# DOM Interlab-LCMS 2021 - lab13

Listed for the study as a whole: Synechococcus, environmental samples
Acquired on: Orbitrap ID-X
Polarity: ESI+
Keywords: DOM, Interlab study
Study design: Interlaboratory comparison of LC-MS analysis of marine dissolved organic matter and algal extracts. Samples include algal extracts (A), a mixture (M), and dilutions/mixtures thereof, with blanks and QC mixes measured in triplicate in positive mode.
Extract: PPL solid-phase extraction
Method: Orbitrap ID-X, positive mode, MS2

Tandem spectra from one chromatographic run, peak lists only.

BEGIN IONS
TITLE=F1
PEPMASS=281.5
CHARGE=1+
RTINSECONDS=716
57.1 12
69.1 13
81.1 6
81.2 18
85.2 22
93.2 14
95.2 20
107.2 14
113.2 17
115.2 4
119.2 19
133.2 22
137.2 21
165.3 47
203.4 16
221.4 18
249.4 100
281.5 59
END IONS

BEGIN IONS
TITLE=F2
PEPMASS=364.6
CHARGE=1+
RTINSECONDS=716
69.1 6
81.2 6
83.2 6
95.2 7
97.2 12
107.2 5
109.2 6
125.2 10
218.4 6
229.4 100
230.4 10
236.4 6
259.4 11
300.6 8
304.6 5
364.6 10
364.7 6
END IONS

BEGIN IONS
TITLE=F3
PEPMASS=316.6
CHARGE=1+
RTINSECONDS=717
85.2 4
93.2 3
95.2 4
107.2 3
113.2 6
141.2 3
151.3 3
169.3 4
169.3 5
203.4 6
221.4 14
249.4 18
267.5 8
281.5 4
285.5 4
316.6 100
END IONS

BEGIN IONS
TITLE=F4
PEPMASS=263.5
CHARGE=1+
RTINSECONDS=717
57.1 27
81.2 36
93.2 33
95.2 48
107.2 40
111.0 15
119.2 40
121.2 50
133.2 25
135.3 26
144.9 17
147.3 37
173.5 34
189.4 31
222.4 38
263.4 62
263.5 100
263.5 28
END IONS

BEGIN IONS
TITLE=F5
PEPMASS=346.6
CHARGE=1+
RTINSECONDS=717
67.1 17
81.2 22
95.2 29
109.2 19
121.2 21
135.3 22
201.4 49
203.4 15
219.4 40
221.4 14
247.4 15
251.4 100
252.5 15
265.4 18
283.5 14
297.5 25
346.7 4
END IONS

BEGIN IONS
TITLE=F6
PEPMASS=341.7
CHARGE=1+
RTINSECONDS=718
63.1 11
69.1 100
71.2 69
81.2 15
83.2 87
85.2 33
95.2 12
97.2 74
99.2 10
111.2 65
125.3 21
177.3 14
189.3 17
275.5 37
291.5 10
293.5 10
307.5 15
END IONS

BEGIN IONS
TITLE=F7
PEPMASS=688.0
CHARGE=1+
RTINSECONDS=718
89.1 12
133.2 9
146.9 7
173.5 9
247.4 6
499.7 13
514.8 8
537.8 12
569.8 32
570.8 12
613.9 78
614.9 39
628.9 27
629.9 13
655.9 15
656.9 8
688.0 100
688.1 10
END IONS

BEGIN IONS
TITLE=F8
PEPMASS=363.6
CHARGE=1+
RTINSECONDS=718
69.1 44
79.1 12
81.2 43
83.2 37
95.2 53
97.2 67
109.2 32
121.2 24
133.2 27
217.4 40
218.4 72
229.4 53
235.4 31
236.4 68
268.5 32
299.6 32
300.6 100
END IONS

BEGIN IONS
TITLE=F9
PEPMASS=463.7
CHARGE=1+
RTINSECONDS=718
73.1 4
83.2 5
89.1 100
90.2 4
109.2 6
121.2 4
123.2 4
145.3 50
146.3 6
173.5 13
175.2 5
319.4 10
415.6 7
431.7 5
463.7 12
463.7 23
463.8 12
463.8 7
END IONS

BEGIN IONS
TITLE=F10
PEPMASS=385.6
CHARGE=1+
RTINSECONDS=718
81.2 7
93.2 5
95.2 7
133.2 7
291.5 20
303.5 12
305.5 7
319.5 15
321.5 5
321.6 56
322.6 6
324.6 12
337.5 7
337.6 10
385.6 11
385.6 100
385.7 6
385.7 12
END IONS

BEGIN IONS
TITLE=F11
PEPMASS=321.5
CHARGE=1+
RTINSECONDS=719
81.2 7
93.2 7
95.2 10
119.2 7
133.2 9
173.5 6
243.4 6
247.4 7
261.4 20
271.4 12
280.4 9
289.5 25
303.5 7
303.5 8
321.5 100
321.6 14
END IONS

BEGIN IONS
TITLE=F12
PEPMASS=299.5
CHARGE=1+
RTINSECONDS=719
69.1 8
81.2 8
95.2 10
109.2 8
133.2 7
137.2 7
147.3 8
151.3 8
203.4 16
213.4 8
221.4 20
231.4 10
249.4 100
250.4 6
267.5 22
285.5 6
END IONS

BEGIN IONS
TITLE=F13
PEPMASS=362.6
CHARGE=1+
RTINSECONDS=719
69.1 24
79.1 6
81.2 19
83.2 43
95.2 22
97.2 43
111.2 26
125.2 35
171.3 21
185.3 20
189.3 100
203.3 81
217.4 52
235.4 58
267.5 23
299.6 63
331.5 21
END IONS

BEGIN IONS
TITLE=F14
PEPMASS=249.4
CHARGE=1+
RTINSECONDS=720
67.1 10
81.2 18
85.0 10
93.2 15
95.2 17
105.2 10
107.2 15
109.2 17
123.2 11
126.1 6
133.2 12
147.3 18
151.3 15
203.4 23
213.4 16
221.4 26
231.4 20
249.4 100
END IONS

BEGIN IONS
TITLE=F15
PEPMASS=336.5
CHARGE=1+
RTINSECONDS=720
95.2 18
113.2 22
139.2 9
164.3 8
197.3 4
220.4 7
241.4 6
258.4 15
260.5 10
276.5 23
286.5 26
287.5 18
301.5 8
304.5 84
305.5 8
305.5 10
305.5 10
336.6 100
END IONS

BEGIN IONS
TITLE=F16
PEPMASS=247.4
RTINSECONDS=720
83.9 3
117.2 7
119.2 9
121.2 8
131.2 10
145.2 49
148.1 3
159.3 39
163.3 9
173.3 10
173.5 16
191.3 22
201.4 35
205.3 8
219.4 13
247.4 11
247.4 100
247.5 14
END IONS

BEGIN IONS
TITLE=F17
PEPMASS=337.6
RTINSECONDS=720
95.2 100
113.2 99
121.2 23
139.2 29
141.2 20
195.3 26
197.3 16
227.4 33
241.4 31
245.4 19
269.5 20
287.5 89
301.5 35
305.5 18
305.5 31
305.5 36
319.5 29
337.6 37
END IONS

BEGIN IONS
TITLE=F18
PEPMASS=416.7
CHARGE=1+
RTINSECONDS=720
81.2 14
95.2 15
109.2 17
121.2 14
135.3 16
136.2 15
147.3 13
207.3 13
289.5 52
299.5 17
317.5 99
318.5 18
335.6 100
336.6 18
349.6 65
367.6 42
416.7 9
416.8 85
END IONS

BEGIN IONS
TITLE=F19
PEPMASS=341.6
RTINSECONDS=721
63.1 15
67.1 5
69.1 100
71.2 70
81.2 10
83.2 93
85.2 40
95.2 5
97.2 89
111.2 81
121.2 5
125.3 26
139.3 5
263.5 5
291.5 14
323.5 4
341.5 4
END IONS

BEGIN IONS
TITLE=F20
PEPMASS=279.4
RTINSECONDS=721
57.1 3
69.1 4
83.2 3
95.2 3
131.2 3
145.2 15
159.3 11
163.3 4
173.3 3
191.3 8
201.2 2
201.4 12
205.3 4
219.3 33
219.4 7
247.4 46
279.4 100
279.5 4
END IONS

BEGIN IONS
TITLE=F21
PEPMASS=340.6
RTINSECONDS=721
63.1 8
69.1 100
71.2 55
81.2 36
83.2 95
85.2 44
97.2 64
111.2 81
121.2 17
125.3 24
173.5 27
179.3 16
263.5 35
273.5 16
291.5 96
309.5 23
323.5 33
340.7 19
END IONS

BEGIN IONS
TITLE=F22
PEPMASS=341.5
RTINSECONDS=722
63.1 9
67.1 5
69.1 100
71.2 58
81.2 12
83.2 95
85.2 41
95.2 11
97.2 78
111.2 80
113.2 7
125.3 24
146.8 3
181.3 6
263.5 11
291.5 30
323.5 10
341.5 10
END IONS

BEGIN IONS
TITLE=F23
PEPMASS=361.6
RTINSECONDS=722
69.1 26
83.2 41
97.2 25
111.2 48
125.2 24
125.2 36
129.2 21
143.2 48
143.2 24
157.2 25
175.3 35
189.3 100
203.3 68
321.5 30
331.5 37
361.6 20
END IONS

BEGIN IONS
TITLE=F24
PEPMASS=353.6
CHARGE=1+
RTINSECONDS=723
95.2 60
119.2 26
121.2 40
131.2 25
149.2 68
179.3 24
181.3 28
225.4 29
243.4 42
259.4 78
271.4 37
275.5 100
289.5 27
303.5 51
305.5 23
321.5 26
END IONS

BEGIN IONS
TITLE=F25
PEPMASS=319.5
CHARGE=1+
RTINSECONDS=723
105.2 9
119.2 9
133.2 12
135.2 9
161.2 34
173.5 11
189.3 10
213.4 8
219.3 8
231.4 29
231.4 9
259.4 24
279.4 58
287.4 100
288.5 10
319.5 14
319.5 10
END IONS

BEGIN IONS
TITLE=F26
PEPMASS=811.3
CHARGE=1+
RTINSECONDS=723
95.2 4
109.2 6
135.3 4
173.5 17
237.5 8
239.5 8
311.6 89
312.6 27
313.6 100
314.6 24
465.5 4
537.8 9
538.8 6
539.8 13
540.8 4
550.0 67
551.0 39
779.4 4
END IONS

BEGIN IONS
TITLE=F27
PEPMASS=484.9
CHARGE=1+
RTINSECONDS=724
71.2 18
85.2 26
89.1 95
109.2 13
130.2 14
133.2 68
173.5 13
177.3 31
229.4 14
273.5 15
327.5 30
435.7 19
436.7 12
467.8 100
468.8 31
484.8 16
484.9 34
484.9 12
END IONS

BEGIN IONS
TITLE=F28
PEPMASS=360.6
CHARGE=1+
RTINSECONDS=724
81.2 39
83.2 28
95.2 29
109.2 100
121.2 17
123.2 66
125.2 22
133.2 30
169.3 31
173.3 34
187.3 79
201.3 25
265.5 40
279.5 19
311.5 71
343.6 23
360.7 21
END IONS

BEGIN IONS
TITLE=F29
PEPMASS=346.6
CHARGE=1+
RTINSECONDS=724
95.2 5
113.2 4
135.3 4
195.4 25
219.4 4
237.4 12
247.4 8
251.4 5
265.4 31
266.4 4
269.5 5
283.5 100
284.5 13
297.5 26
298.5 5
331.5 5
346.7 2
END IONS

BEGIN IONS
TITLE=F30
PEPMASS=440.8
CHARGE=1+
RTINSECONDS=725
69.1 4
71.2 21
73.1 5
83.2 6
85.2 25
89.1 95
130.2 5
133.2 61
173.5 8
174.2 10
177.3 20
229.4 11
239.4 5
273.5 6
283.5 27
423.8 100
424.8 15
440.8 7
END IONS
